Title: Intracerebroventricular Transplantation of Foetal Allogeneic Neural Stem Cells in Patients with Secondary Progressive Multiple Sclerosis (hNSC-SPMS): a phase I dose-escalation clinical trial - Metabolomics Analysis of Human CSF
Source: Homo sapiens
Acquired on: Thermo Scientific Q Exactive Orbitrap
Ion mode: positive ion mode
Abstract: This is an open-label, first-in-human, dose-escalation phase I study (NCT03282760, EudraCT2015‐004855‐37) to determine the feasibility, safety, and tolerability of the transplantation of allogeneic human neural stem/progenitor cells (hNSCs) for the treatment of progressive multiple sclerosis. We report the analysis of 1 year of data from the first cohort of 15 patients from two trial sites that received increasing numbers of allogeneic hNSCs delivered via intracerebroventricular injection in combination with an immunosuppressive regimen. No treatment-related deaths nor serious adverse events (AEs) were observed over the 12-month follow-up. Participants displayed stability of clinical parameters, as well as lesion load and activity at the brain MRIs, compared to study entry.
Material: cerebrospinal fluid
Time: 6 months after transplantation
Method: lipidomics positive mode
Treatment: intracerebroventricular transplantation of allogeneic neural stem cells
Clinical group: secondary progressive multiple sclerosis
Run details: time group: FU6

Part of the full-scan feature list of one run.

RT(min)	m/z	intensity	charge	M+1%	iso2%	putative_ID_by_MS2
0.23	236.8575	5.6e5	-	-	-
0.23	354.7716	4.8e5	-	-	-
0.23	296.8132	4.3e5	-	-	-
0.23	180.8960	4.0e5	-	-	-
0.23	304.8262	3.9e5	-	-	-
0.23	302.8290	3.9e5	-	-	-
0.23	411.0933	3.8e5	-	-	-
0.23	376.8191	3.6e5	-	-	-
0.23	356.7686	3.3e5	-	-	-
0.23	526.7910	3.3e5	-	-	-
0.23	414.7273	3.1e5	-	-	-
0.27	162.1124	4.3e6	-	-	-
0.27	420.8265	2.7e6	-	-	-
0.27	278.8680	2.2e6	-	-	-
0.27	280.8650	2.0e6	-	-	-
0.27	396.7822	2.0e6	-	-	-
0.27	204.1229	1.9e6	-	-	-
0.27	135.0028	1.3e6	-	-	-
0.27	454.7407	1.3e6	-	-	-
0.27	398.7792	1.3e6	-	-	-
0.27	338.8237	1.2e6	-	-	-
0.27	394.7851	1.2e6	-	-	-
0.27	274.9643	1.2e6	-	-	-
0.27	536.7439	1.1e6	-	-	-
0.27	456.7376	9.9e5	-	-	-
0.27	476.7883	9.0e5	-	-	-
0.27	480.7824	9.0e5	-	-	-
0.27	512.6995	8.9e5	-	-	-
0.27	336.8265	8.4e5	-	-	-
0.27	219.0265	8.4e5	-	-	-
0.27	538.7410	8.2e5	-	-	-
0.27	514.6966	7.7e5	-	-	-
0.27	596.6994	7.2e5	-	-	-
0.27	594.7023	7.2e5	-	-	-
0.27	452.7437	6.8e5	-	-	-
0.27	282.8621	6.7e5	-	-	-
0.27	534.7468	5.5e5	-	-	-
0.27	272.7945	5.4e5	-	-	-
0.27	516.6935	4.7e5	-	-	-
0.27	458.7347	4.6e5	-	-	-
0.27	270.7974	4.3e5	-	-	-
0.27	364.8652	4.1e5	-	-	-
0.27	276.9616	4.0e5	-	-	-
0.27	310.8756	4.0e5	-	-	-
0.27	308.8785	3.9e5	-	-	-
0.27	446.6702	3.8e5	-	-	-
0.27	448.6673	3.8e5	-	-	-
0.27	760.7054	3.5e5	-	-	-
0.27	400.7763	3.4e5	-	-	-
0.27	250.9199	3.3e5	-	-	-
0.27	175.1188	3.2e5	-	-	-	Arginine, C6H14N4O2 [M+H]+
0.27	388.7116	3.2e5	-	-	-
0.27	436.8004	3.0e5	-	-	-
0.27	482.7796	2.9e5	-	-	-
0.29	203.0525	8.2e6	1	7	-
0.29	220.9095	7.7e6	-	-	-
0.29	222.9065	4.9e6	-	-	-
0.29	442.8740	3.9e6	1	7	96
0.29	384.9153	3.4e6	1	6	65
0.29	418.8295	2.5e6	-	-	-
0.29	524.8772	2.1e6	1	9	96
0.29	502.8297	1.9e6	-	-	-
0.29	302.9124	1.7e6	-	-	-
0.29	584.8327	1.5e6	-	-	-
0.29	360.8708	1.5e6	-	-	-
0.29	500.8326	1.5e6	-	-	-
0.29	362.8679	1.5e6	-	-	-
0.29	478.7853	1.5e6	-	-	-
0.29	422.8235	1.4e6	-	-	-
0.29	560.7883	1.3e6	-	-	-
0.29	666.8356	1.2e6	-	-	-
0.29	304.9095	1.2e6	-	-	-
0.29	582.8357	1.2e6	-	-	-
0.29	162.9508	1.2e6	-	-	-
0.29	642.7912	1.1e6	-	-	-
0.29	446.8679	1.1e6	-	-	-
0.29	618.7469	9.4e5	-	-	-
0.29	504.8266	9.1e5	-	-	-
0.29	562.7855	8.7e5	-	-	-
0.29	224.9035	8.5e5	-	-	-
0.29	558.7913	8.3e5	-	-	-
0.29	225.0344	8.3e5	-	-	-
0.29	664.8385	8.0e5	-	-	-
0.29	586.8298	7.8e5	-	-	-
0.29	205.0682	7.7e5	-	-	-
0.29	724.7942	7.3e5	-	-	-
0.29	700.7496	7.2e5	-	-	-
0.29	640.7942	7.1e5	-	-	-
0.29	528.8714	6.5e5	-	-	-
0.29	644.7882	6.4e5	-	-	-
0.29	340.8207	6.1e5	-	-	-
0.29	236.8833	6.0e5	-	-	-
0.29	668.8325	5.8e5	-	-	-
0.29	702.7467	5.3e5	-	-	-
0.29	806.7970	5.2e5	-	-	-
0.29	782.7525	4.9e5	-	-	-
0.29	610.8740	4.8e5	-	-	-
0.29	722.7973	4.6e5	-	-	-
0.29	726.7911	4.6e5	-	-	-
0.29	238.8804	3.9e5	-	-	-
0.29	698.7527	3.9e5	-	-	-
0.29	784.7491	3.7e5	-	-	-
0.29	864.7555	3.7e5	-	-	-
0.29	842.7087	3.7e5	-	-	-
0.29	164.9479	3.4e5	-	-	-
0.29	840.7115	3.3e5	-	-	-
0.29	331.0020	3.3e5	-	-	-
0.29	808.7935	3.3e5	-	-	-
0.29	438.9705	3.2e5	-	-	-
0.29	175.0577	3.2e5	-	-	-
0.29	458.8479	3.2e5	-	-	-
0.29	460.8451	3.1e5	-	-	-
0.31	193.0947	3.1e7	1	9	-
0.31	244.9538	3.0e7	1	5	33
0.31	466.9186	4.7e6	1	9	63
0.31	136.0481	3.9e6	-	-	-
0.31	326.9568	1.8e6	-	-	-
0.31	606.8801	1.5e6	1	14	95
0.31	209.0686	1.4e6	-	-	-
0.31	688.8830	1.0e6	1	19	92
0.31	207.1104	9.4e5	-	-	-
0.31	184.0945	8.6e5	-	-	-
0.31	140.0681	6.9e5	-	-	-
0.31	748.8384	6.9e5	-	-	-
0.31	746.8412	5.8e5	-	-	-
0.31	328.9538	5.6e5	-	-	-
0.31	400.8635	5.4e5	-	-	-
0.31	260.9019	5.3e5	-	-	-
0.31	176.0658	5.1e5	-	-	-
0.31	166.0837	5.1e5	-	-	-
0.31	830.8416	5.0e5	-	-	-
0.31	470.9123	4.8e5	-	-	-
0.31	210.0501	4.4e5	-	-	-
0.31	828.8444	3.9e5	-	-	-
0.31	262.8990	3.4e5	-	-	-
0.31	520.9737	3.3e5	-	-	-
0.31	750.8358	3.3e5	-	-	-
0.31	692.8770	3.3e5	-	-	-
0.31	888.8003	3.1e5	-	-	-
0.34	408.9598	7.5e6	1	9	31
0.34	299.0089	3.2e6	1	9	-
0.34	548.9216	2.8e6	1	10	60
0.34	260.9278	2.5e6	-	-	-
0.34	630.9244	2.2e6	1	14	61
0.34	284.9931	1.6e6	-	-	-
0.34	202.9433	1.5e6	-	-	-
0.34	712.9273	1.5e6	1	20	66
0.34	355.0462	1.3e6	-	-	-
0.34	322.0361	1.1e6	-	-	-
0.34	794.9301	1.1e6	-	-	-
0.34	262.9250	9.6e5	-	-	-
0.34	240.0329	8.5e5	-	-	-
0.34	531.0024	8.5e5	-	-	-
0.34	772.8830	7.4e5	-	-	-
0.34	770.8858	7.3e5	-	-	-
0.34	796.9275	7.1e5	-	-	-
0.34	876.9333	6.3e5	-	-	-
0.34	545.0179	5.6e5	-	-	-
0.34	613.0055	5.5e5	-	-	-
0.34	468.8323	5.3e5	-	-	-
0.34	448.9989	5.3e5	-	-	-
0.34	284.9464	5.0e5	-	-	-
0.34	463.0148	4.9e5	-	-	-
0.34	402.8605	4.8e5	-	-	-
0.34	340.0716	4.8e5	-	-	-
0.34	215.0765	4.8e5	-	-	-
0.34	852.8887	4.8e5	-	-	-
0.34	854.8856	4.8e5	-	-	-
0.34	342.9050	4.7e5	-	-	-
0.34	506.9580	4.6e5	-	-	-
0.34	482.8926	4.3e5	-	-	-
0.34	601.0552	4.2e5	-	-	-
0.34	219.0827	4.0e5	-	-	-
0.34	344.9020	3.9e5	-	-	-
0.34	519.0525	3.8e5	-	-	-
0.34	794.8479	3.6e5	-	-	-
0.34	878.9307	3.6e5	-	-	-
0.34	484.8897	3.3e5	-	-	-
0.34	608.7938	3.2e5	-	-	-
0.34	326.0559	3.1e5	-	-	-
0.34	606.7965	3.1e5	-	-	-
0.34	552.9155	3.0e5	-	-	-
0.34	176.0405	3.0e5	-	-	-
0.34	588.9611	3.0e5	-	-	-
0.36	268.9981	7.9e7	1	7	1
0.36	433.0041	2.5e7	1	12	2
0.36	515.0073	2.1e7	1	14	3
0.36	351.0011	9.6e6	1	8	2
0.36	597.0101	9.5e6	1	16	4
0.36	490.9628	8.3e6	1	12	32
0.36	226.9876	6.2e6	1	5	-
0.36	679.0128	5.0e6	1	18	5
0.36	572.9659	4.9e6	1	16	30
0.36	654.9687	3.2e6	1	15	34
0.36	761.0157	2.7e6	1	20	-
0.36	736.9714	2.0e6	1	18	32
0.36	596.9271	1.8e6	1	13	32
0.36	313.0243	1.7e6	-	-	-
0.36	843.0189	1.6e6	1	27	-
0.36	530.9811	1.5e6	1	11	-
